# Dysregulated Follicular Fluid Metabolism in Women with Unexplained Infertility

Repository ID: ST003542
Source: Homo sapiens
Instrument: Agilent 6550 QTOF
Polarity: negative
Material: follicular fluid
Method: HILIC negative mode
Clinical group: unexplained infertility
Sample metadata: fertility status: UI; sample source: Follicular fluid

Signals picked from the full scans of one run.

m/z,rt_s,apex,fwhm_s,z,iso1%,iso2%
318.9827,422,4.9e2,30,-,-,-
256.9835,424,3.9e2,13,-,-,-
262.9937,425,5.3e2,26,-,-,-
153.8661,426,4.8e2,18,-,-,-
322.9924,426,3.1e2,6,-,-,-
220.8107,426,3.0e2,7,-,-,-
132.9966,427,7.9e2,14,-,-,-
163.0015,427,7.6e2,35,-,-,-
165.8365,427,5.3e2,58,-,-,-
180.9894,428,5.2e2,8,-,-,-
373.9045,428,4.4e2,18,-,-,-
261.8128,428,4.2e2,48,-,-,-
146.0253,431,4.6e2,24,-,-,-
224.9975,431,4.4e2,18,-,-,-
264.9925,431,4.3e2,21,-,-,-
248.9737,432,5.9e2,6,-,-,-
242.9870,432,5.9e2,57,-,-,-
207.1029,432,5.1e2,17,-,-,-
121.0293,432,4.0e2,27,-,-,-
116.9284,432,3.1e2,11,-,-,-
115.0395,434,5.5e2,38,-,-,-
220.9853,434,5.3e2,10,-,-,-
216.9897,434,4.6e2,17,-,-,-
166.9241,434,3.6e2,8,-,-,-
308.9993,434,2.7e2,11,-,-,-
173.0816,435,1.1e3,24,-,-,-
247.0399,435,4.0e2,10,-,-,-
283.2639,436,7.2e2,110,-,-,-
196.9848,436,5.0e2,96,-,-,-
300.9939,436,4.3e2,35,-,-,-
115.0021,436,3.6e2,18,-,-,-
116.9984,437,7.6e2,15,-,-,-
170.9892,437,4.7e2,11,-,-,-
182.9877,438,3.8e2,10,-,-,-
217.8493,439,7.5e2,132,-,-,-
169.0141,441,5.8e2,23,-,-,-
207.8358,441,4.5e2,22,-,-,-
137.0235,441,4.4e2,51,-,-,-
276.9936,441,3.7e2,15,-,-,-
177.0210,443,4.3e2,14,-,-,-
167.0189,443,3.8e2,14,-,-,-
646.2439,443,3.0e2,8,-,-,-
176.9973,446,4.9e2,10,-,-,-
249.1111,446,4.7e2,17,-,-,-
228.9927,446,4.2e2,17,-,-,-
312.9908,446,3.6e2,9,-,-,-
168.9887,447,6.4e2,14,-,-,-
209.1537,447,5.4e2,37,-,-,-
218.9892,447,4.9e2,11,-,-,-
155.8652,448,3.2e2,13,-,-,-
610.0638,448,2.7e2,7,-,-,-
177.8431,449,4.6e2,16,-,-,-
343.9931,449,4.2e2,9,-,-,-
181.8376,450,6.0e2,19,-,-,-
169.0104,450,4.7e2,21,-,-,-
111.0065,450,3.2e2,13,-,-,-
294.1795,451,5.2e2,54,-,-,-
341.0043,451,5.1e2,13,-,-,-
302.9872,451,2.9e2,11,-,-,-
169.8332,453,4.8e2,52,-,-,-
178.8238,453,4.4e2,16,-,-,-
194.0790,454,9.9e2,38,-,-,-
130.9662,454,8.6e2,68,-,-,-
230.9894,454,4.5e2,16,-,-,-
178.9780,455,5.7e2,14,-,-,-
205.8393,455,4.5e2,47,-,-,-
291.0136,455,3.4e2,7,-,-,-
356.9959,455,3.1e2,12,-,-,-
253.1446,458,4.0e2,16,-,-,-
128.0091,458,3.6e2,18,-,-,-
655.2776,458,3.4e2,19,-,-,-
133.0130,459,1.1e3,82,-,-,-
134.8936,459,6.0e2,20,-,-,-
261.8137,459,5.2e2,51,-,-,-
255.2319,460,6.9e2,52,-,-,-
291.0065,460,5.5e2,13,-,-,-
242.9879,461,6.4e2,22,-,-,-
228.9894,461,5.2e2,30,-,-,-
207.1027,461,5.1e2,11,-,-,-
158.9781,462,7.6e2,30,-,-,-
208.9833,462,5.1e2,8,-,-,-
170.9886,462,4.9e2,24,-,-,-
154.9927,462,3.1e2,12,-,-,-
162.9998,464,7.6e2,39,-,-,-
659.3945,464,7.0e2,41,-,-,-
264.9900,464,5.9e2,36,-,-,-
248.9775,464,5.1e2,13,-,-,-
246.9969,464,4.8e2,7,-,-,-
291.0148,464,4.4e2,15,-,-,-
167.8356,464,4.0e2,25,-,-,-
114.9893,464,4.0e2,15,-,-,-
147.0083,464,3.6e2,13,-,-,-
282.9823,464,3.4e2,17,-,-,-
318.9836,464,3.3e2,10,-,-,-
220.8091,466,4.4e2,16,-,-,-
306.9996,466,3.3e2,10,-,-,-
280.9854,467,6.0e2,15,-,-,-
155.8651,467,5.0e2,17,-,-,-
266.9847,467,3.3e2,9,-,-,-
132.9952,469,8.5e2,22,-,-,-
